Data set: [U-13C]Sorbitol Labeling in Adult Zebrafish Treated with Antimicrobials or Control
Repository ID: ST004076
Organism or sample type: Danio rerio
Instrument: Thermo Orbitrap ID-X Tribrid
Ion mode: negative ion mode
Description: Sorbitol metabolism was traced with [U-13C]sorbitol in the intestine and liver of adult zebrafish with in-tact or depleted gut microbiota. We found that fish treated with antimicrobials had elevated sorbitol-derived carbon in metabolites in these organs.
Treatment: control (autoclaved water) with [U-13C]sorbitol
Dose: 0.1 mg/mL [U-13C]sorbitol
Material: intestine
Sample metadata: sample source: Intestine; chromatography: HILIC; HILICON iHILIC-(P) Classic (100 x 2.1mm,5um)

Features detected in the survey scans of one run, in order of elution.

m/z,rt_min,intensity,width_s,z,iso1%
116.072,1.56,1.6e4,2,-,-
129.092,1.56,1.1e4,3,-,-
329.125,1.56,8.1e3,3,-,-
217.003,1.56,8.9e4,10,-,-
145.087,1.56,2.0e4,7,-,-
467.300,1.56,1.5e4,2,-,-
330.253,1.56,1.3e4,3,-,-
234.080,1.57,2.0e4,8,-,-
201.025,1.57,1.9e4,9,-,-
123.902,1.57,1.9e4,10,-,-
112.999,1.57,1.3e4,4,-,-
390.195,1.57,7.1e3,2,-,-
293.016,1.57,6.5e3,3,-,-
130.087,1.58,2.0e4,3,-,-
477.282,1.58,1.0e4,3,-,-
190.054,1.58,5.5e3,13,-,-
229.155,1.58,1.0e4,4,-,-
498.326,1.58,9.4e3,7,-,-
626.346,1.58,8.5e3,6,-,-
163.077,1.58,4.9e3,5,-,-
163.040,1.59,1.3e4,13,-,-
556.368,1.59,7.1e3,3,-,-
201.113,1.59,6.8e3,12,-,-
277.217,1.59,6.4e3,4,-,-
125.899,1.59,6.0e3,4,-,-
297.170,1.59,5.1e3,5,-,-
180.030,1.60,1.1e4,12,-,-
88.004,1.60,6.8e3,10,-,-
243.171,1.60,6.7e3,5,-,-
102.056,1.60,4.9e3,6,-,-
277.155,1.60,4.1e3,3,-,-
96.970,1.61,1.1e4,6,-,-
130.059,1.61,8.0e3,13,-,-
113.000,1.61,7.6e3,3,-,-
87.009,1.61,6.6e3,3,-,-
246.052,1.61,5.5e3,5,-,-
231.135,1.61,4.3e3,8,-,-
517.301,1.62,1.5e4,7,-,-
142.020,1.62,1.4e4,18,-,-
171.066,1.62,1.2e4,14,-,-
185.118,1.62,7.8e3,7,-,-
150.002,1.62,3.9e3,13,-,-
129.056,1.63,1.4e5,7,-,-
199.134,1.63,4.1e3,2,-,-
114.056,1.63,4.0e3,6,-,-
199.097,1.63,1.0e4,6,-,-
301.111,1.63,4.2e3,4,-,-
113.024,1.64,4.2e3,5,-,-
460.284,1.64,4.1e3,7,-,-
120.038,1.65,7.4e4,31,-,-
125.900,1.65,8.3e3,4,-,-
233.154,1.65,7.1e3,9,-,-
106.041,1.65,6.3e3,3,-,-
531.248,1.66,8.8e3,4,-,-
239.129,1.66,7.4e3,7,-,-
134.865,1.66,4.6e3,7,-,-
111.020,1.66,6.7e3,7,-,-
127.897,1.66,5.7e3,1,-,-
230.996,1.66,5.3e3,7,-,-
213.015,1.66,4.8e3,9,-,-
99.008,1.66,4.3e3,5,-,-
89.024,1.67,7.7e4,8,-,-
158.939,1.67,5.5e3,3,-,-
332.117,1.67,4.6e3,3,-,-
310.022,1.68,4.6e3,5,-,-
173.082,1.69,1.6e4,17,-,-
227.092,1.69,6.8e3,9,-,-
114.936,1.69,5.5e3,4,-,-
203.092,1.69,4.0e3,7,-,-
138.020,1.69,5.1e3,11,-,-
114.936,1.69,4.6e3,8,-,-
277.122,1.69,4.5e3,8,-,-
155.002,1.70,1.3e5,10,-,-
128.010,1.70,6.8e3,8,-,-
194.046,1.70,6.8e3,9,-,-
142.051,1.70,5.3e3,11,-,-
161.082,1.70,4.7e3,12,-,-
258.044,1.70,4.0e3,6,-,-
89.024,1.71,8.1e4,9,-,-
94.980,1.71,1.6e4,12,-,-
147.946,1.71,5.1e3,8,-,-
182.046,1.72,6.3e4,13,-,-
116.072,1.72,9.5e3,3,-,-
212.979,1.72,4.8e3,3,-,-
131.071,1.72,1.7e4,14,-,-
331.264,1.72,4.7e3,14,-,-
187.097,1.74,5.1e4,18,1,10
185.009,1.74,2.8e4,12,-,-
193.108,1.74,6.6e3,7,-,-
129.056,1.75,1.3e5,4,-,-
532.283,1.75,1.1e4,4,-,-
137.024,1.75,5.6e3,4,-,-
156.998,1.75,4.8e3,6,-,-
138.056,1.76,4.0e3,7,-,-
134.894,1.77,9.1e3,12,-,-
228.033,1.77,3.9e3,4,-,-
125.900,1.78,5.9e3,5,-,-
147.066,1.79,4.2e3,13,-,-
115.040,1.80,1.9e4,17,-,-
180.033,1.80,1.1e4,4,-,-
352.213,1.82,4.5e3,7,-,-
612.335,1.82,3.9e3,10,-,-
532.312,1.83,2.2e4,5,-,-
135.045,1.83,5.9e3,7,-,-
105.019,1.83,5.0e3,5,-,-
817.579,1.84,7.5e3,7,-,-
99.020,1.85,8.0e3,17,-,-
865.579,1.85,1.5e4,11,1,37
524.277,1.85,8.4e3,8,-,-
390.294,1.85,7.0e3,6,-,-
384.149,1.85,4.2e3,3,-,-
302.221,1.86,1.1e4,4,-,-
504.310,1.86,1.0e4,6,-,-
527.305,1.86,8.8e3,5,-,-
531.211,1.86,7.4e3,3,-,-
528.271,1.86,6.2e3,6,-,-
317.106,1.86,4.6e3,7,-,-
436.283,1.87,4.9e4,20,-,-
578.346,1.87,1.5e4,6,-,-
158.127,1.87,1.3e4,11,-,-
546.281,1.87,1.1e4,4,-,-
447.312,1.87,1.0e4,4,-,-
838.560,1.87,6.2e3,6,-,-
185.154,1.87,4.8e3,8,-,-
191.107,1.87,4.6e3,6,-,-
283.242,1.87,4.4e3,6,-,-
163.076,1.87,4.2e3,5,-,-
478.294,1.87,6.7e4,15,1,23
531.269,1.87,5.5e4,3,-,-
582.377,1.87,3.7e4,6,1,26
464.314,1.87,3.1e4,4,1,31
466.294,1.87,2.8e4,6,1,39
580.362,1.87,2.5e4,7,1,38
173.425,1.87,1.7e4,4,-,-
531.371,1.87,1.4e4,5,-,-
502.293,1.87,1.2e4,2,-,-
531.245,1.87,1.1e4,4,-,-
253.217,1.87,9.3e3,17,-,-
115.076,1.87,8.1e3,3,-,-
492.309,1.87,6.2e3,3,-,-
556.368,1.87,5.7e3,4,-,-
119.037,1.88,6.1e4,11,-,-
119.038,1.88,3.1e4,15,-,-
531.233,1.88,1.0e4,3,-,-
407.280,1.88,8.2e3,4,-,-
477.250,1.88,7.2e3,3,-,-
306.252,1.88,5.7e3,5,-,-
183.102,1.88,5.5e3,5,-,-
384.185,1.88,4.6e3,6,-,-
332.153,1.88,3.9e3,4,-,-
295.191,1.89,1.2e4,6,-,-
390.228,1.89,1.1e4,6,-,-
568.362,1.89,9.2e3,6,-,-
477.282,1.89,8.7e3,4,-,-
82.041,1.89,5.9e3,4,-,-
418.325,1.89,5.3e3,7,-,-
441.224,1.89,4.7e3,7,-,-
818.591,1.90,8.5e3,9,-,-
413.291,1.90,6.9e3,6,-,-
508.342,1.90,6.6e3,5,-,-
391.021,1.90,5.0e3,8,-,-
109.041,1.90,4.0e3,3,-,-
112.051,1.91,1.8e4,14,-,-
816.575,1.92,1.6e4,9,-,-
612.335,1.92,1.2e4,3,-,-
393.133,1.92,6.5e3,2,-,-
103.040,1.92,2.4e4,32,-,-
73.030,1.92,1.5e4,2,-,-
356.171,1.93,3.3e4,14,-,-
270.101,1.94,2.7e4,7,-,-
227.129,1.94,2.7e4,2,-,-
532.347,1.94,1.8e4,2,-,-
75.009,1.94,1.2e4,2,-,-
277.021,1.94,1.2e4,2,-,-
135.045,1.94,8.2e3,2,-,-
99.008,1.94,6.9e3,4,-,-
166.054,1.94,5.5e3,3,-,-
173.994,1.94,3.6e4,2,-,-
462.299,1.94,2.4e4,10,-,-
329.240,1.94,1.2e4,2,-,-
79.957,1.94,1.1e4,2,-,-
467.298,1.94,1.0e4,2,-,-
304.236,1.94,9.7e3,2,-,-
156.991,1.95,1.8e4,6,-,-
307.264,1.95,9.1e3,12,-,-
88.004,1.96,1.7e4,4,-,-
128.035,1.96,1.3e4,4,-,-
390.195,1.96,1.2e4,3,-,-
143.035,1.97,3.6e4,16,-,-
392.211,1.97,2.6e4,7,-,-
440.211,1.97,1.9e4,8,-,-
156.005,1.97,1.8e4,4,-,-
350.164,1.97,1.7e4,5,-,-
238.075,1.97,1.4e4,6,-,-
301.111,1.97,1.2e4,3,-,-
172.098,1.97,1.0e4,3,-,-
96.969,1.97,7.2e4,10,-,-
157.050,1.97,6.9e4,7,-,-
73.029,1.97,4.4e4,2,-,-
531.079,1.97,2.8e4,5,-,-
